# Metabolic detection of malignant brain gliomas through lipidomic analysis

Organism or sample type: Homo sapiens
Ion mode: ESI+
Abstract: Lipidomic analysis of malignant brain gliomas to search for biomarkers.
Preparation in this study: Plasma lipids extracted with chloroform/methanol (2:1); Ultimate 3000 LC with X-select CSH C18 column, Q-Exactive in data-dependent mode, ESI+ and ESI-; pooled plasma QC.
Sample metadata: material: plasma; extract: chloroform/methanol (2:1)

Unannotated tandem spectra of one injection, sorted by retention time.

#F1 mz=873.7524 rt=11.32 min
# high [>25%]
184.074
# mid [5-25%]
86.097 / 125.000 / 815.700
# low [<5%]
185.077 / 816.704

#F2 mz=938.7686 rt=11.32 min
# high [>25%]
184.074
# mid [5-25%]
86.097 / 125.000 / 880.715 / 881.719
# low [<5%]
185.077

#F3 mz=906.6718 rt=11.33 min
# high [>25%]
86.097 / 184.074 / 654.615 / 837.681 / 838.685
# mid [5-25%]
125.000 / 146.982 / 185.077 / 655.621 / 778.608 / 779.613 / 839.690
# low [<5%]
71.074 / 87.101 / 656.620

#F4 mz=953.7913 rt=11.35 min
# high [>25%]
184.074
# mid [5-25%]
86.097 / 125.001 / 654.615 / 837.672 / 894.697 / 895.701 / 896.706
# low [<5%]
88.113 / 91.936 / 146.983 / 185.078 / 838.685

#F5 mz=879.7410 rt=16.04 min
# high [>25%]
879.737
# mid [5-25%]
67.055 / 81.071 / 90.977 / 95.086 / 109.102
# low [<5%]
79.055 / 83.086 / 93.070 / 183.948 / 241.195 / 305.921 / 450.393 / 598.486

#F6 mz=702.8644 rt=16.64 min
# high [>25%]
90.977 / 158.964 / 226.951 / 362.926 / 430.913
# low [<5%]
59.050 / 104.993 / 121.143 / 240.969 / 542.883 / 554.141 / 607.785

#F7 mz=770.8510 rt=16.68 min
# high [>25%]
90.977 / 158.964 / 226.951 / 430.913
# mid [5-25%]
362.927 / 498.902
# low [<5%]
104.993 / 172.980 / 236.222 / 264.882 / 325.827 / 393.758 / 395.882 / 504.338 / 618.140

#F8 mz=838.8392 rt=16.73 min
# high [>25%]
90.977 / 158.964 / 226.952 / 430.914
# mid [5-25%]
91.936 / 240.966 / 362.927 / 444.789 / 566.888
# low [<5%]
81.988 / 104.993 / 634.893

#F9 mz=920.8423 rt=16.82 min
# high [>25%]
90.977 / 158.965 / 172.980 / 226.952 / 240.967
# mid [5-25%]
91.936 / 104.993 / 294.937 / 353.050 / 376.945 / 430.915 / 444.930 / 512.918 / 580.904 / 648.889 / 825.377 / 878.392
# low [<5%]
90.094 / 144.946

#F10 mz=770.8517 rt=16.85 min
# high [>25%]
90.977 / 158.964 / 226.951 / 362.925 / 430.914
# mid [5-25%]
91.929
# low [<5%]
180.780 / 213.877 / 498.900 / 500.600 / 541.918

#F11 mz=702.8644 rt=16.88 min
# high [>25%]
90.977 / 158.964 / 226.952 / 362.926 / 430.913
# low [<5%]
62.983 / 73.029 / 120.104 / 240.968 / 254.034 / 294.939 / 329.071 / 491.435

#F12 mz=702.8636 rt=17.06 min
# high [>25%]
90.977 / 158.964 / 226.951 / 362.926 / 430.911
# mid [5-25%]
73.029 / 294.939 / 373.435 / 408.002
